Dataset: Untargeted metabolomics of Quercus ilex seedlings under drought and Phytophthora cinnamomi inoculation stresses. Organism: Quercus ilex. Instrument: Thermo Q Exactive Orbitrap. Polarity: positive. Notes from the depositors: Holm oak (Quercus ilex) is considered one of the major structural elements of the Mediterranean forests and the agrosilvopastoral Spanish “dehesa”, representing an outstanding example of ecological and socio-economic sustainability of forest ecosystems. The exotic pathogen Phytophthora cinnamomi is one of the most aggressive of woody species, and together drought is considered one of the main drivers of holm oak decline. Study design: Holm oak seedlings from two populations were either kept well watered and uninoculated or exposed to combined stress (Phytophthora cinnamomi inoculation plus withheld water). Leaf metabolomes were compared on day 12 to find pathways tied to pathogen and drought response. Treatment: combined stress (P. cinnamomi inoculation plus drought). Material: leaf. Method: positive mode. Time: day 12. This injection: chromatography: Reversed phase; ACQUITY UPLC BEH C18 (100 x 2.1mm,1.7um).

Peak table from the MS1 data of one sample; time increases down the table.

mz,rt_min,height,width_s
315.0707,3.75,1.8e6,7
551.1366,3.75,1.4e6,3
247.1075,3.75,1.3e6,3
207.1015,3.75,1.1e6,3
441.1362,3.75,8.6e5,7
375.1070,3.75,8.3e5,6
347.1309,3.76,5.2e6,3
227.0912,3.76,4.8e6,4
259.1650,3.76,3.1e6,4
243.1701,3.76,3.0e6,7
342.1756,3.76,1.4e6,3
156.1017,3.76,1.2e6,5
249.0730,3.76,8.1e5,6
199.0964,3.78,6.0e6,4
244.1541,3.78,3.8e6,4
425.1049,3.78,3.7e6,3
209.0807,3.78,3.3e6,4
420.1495,3.78,2.6e6,3
265.1520,3.78,2.2e6,7
107.0490,3.78,1.8e6,4
385.1121,3.78,1.6e6,4
188.0928,3.78,8.8e5,3
141.0895,3.78,8.2e5,7
125.0387,3.79,3.4e6,159
674.2227,3.79,1.7e6,5
579.1492,3.81,8.3e6,4
304.1388,3.81,6.9e6,4
137.0596,3.81,6.0e6,4
294.1786,3.81,4.5e6,3
326.1207,3.81,4.0e6,4
272.1965,3.81,3.2e6,3
154.0860,3.81,2.6e6,4
303.1224,3.81,2.1e6,4
162.0547,3.81,1.5e6,3
262.2010,3.81,1.4e6,5
123.0439,3.82,2.0e6,5
254.1860,3.82,1.5e6,3
267.0836,3.82,9.4e5,5
479.1730,3.83,6.2e6,3
485.1284,3.83,2.4e6,3
502.1550,3.83,2.3e6,3
391.1570,3.83,1.6e6,10
265.1408,3.83,1.3e6,4
457.1911,3.83,9.0e5,3
267.1564,3.85,6.0e6,5
217.0969,3.85,1.2e6,3
521.1624,3.85,8.4e5,5
191.1428,3.86,8.2e6,4
153.0908,3.86,3.5e6,4
179.0336,3.86,3.0e6,3
286.2010,3.86,2.9e6,3
463.1568,3.86,2.8e6,4
227.0911,3.86,2.2e6,4
121.0646,3.86,2.1e6,3
173.1323,3.86,1.8e6,4
213.1121,3.86,1.4e6,3
127.0752,3.86,1.3e6,5
308.1579,3.86,1.1e6,3
107.0854,3.86,9.3e5,7
155.1064,3.86,8.5e5,5
241.1432,3.86,8.5e5,7
147.1166,3.86,8.1e5,4
183.0651,3.86,8.0e5,5
161.1323,3.86,8.0e5,4
229.1408,3.87,5.8e6,3
153.1272,3.87,2.6e6,4
179.0700,3.87,2.2e6,4
393.0787,3.87,1.9e6,4
102.9701,3.87,1.6e6,17
135.1166,3.87,1.6e6,4
417.1362,3.87,1.5e6,4
243.1199,3.87,1.3e6,3
189.1483,3.87,1.1e6,2
144.1017,3.87,1.0e6,3
171.1377,3.87,9.8e5,4
123.1166,3.87,8.6e5,7
147.0439,3.89,5.1e6,4
199.0574,3.89,4.2e6,3
167.0702,3.89,3.0e6,3
251.0886,3.89,2.8e6,3
229.1068,3.89,2.2e6,3
211.0963,3.89,1.9e6,3
131.0701,3.89,1.1e6,4
441.0998,3.89,1.1e6,3
436.1443,3.89,8.9e5,3
271.1173,3.90,1.7e6,3
293.0992,3.90,1.2e6,3
455.1518,3.90,1.1e6,3
427.1206,3.90,1.0e6,3
450.1964,3.90,8.6e5,3
156.0806,3.90,8.4e5,3
222.0759,3.92,3.0e6,3
406.1104,3.92,2.9e6,4
317.1017,3.92,2.0e6,5
867.2123,3.92,1.8e6,15
207.1378,3.92,1.0e6,5
261.0867,3.92,1.0e6,3
367.1681,3.92,1.0e6,3
422.1077,3.92,8.0e5,3
209.0807,3.93,2.8e6,4
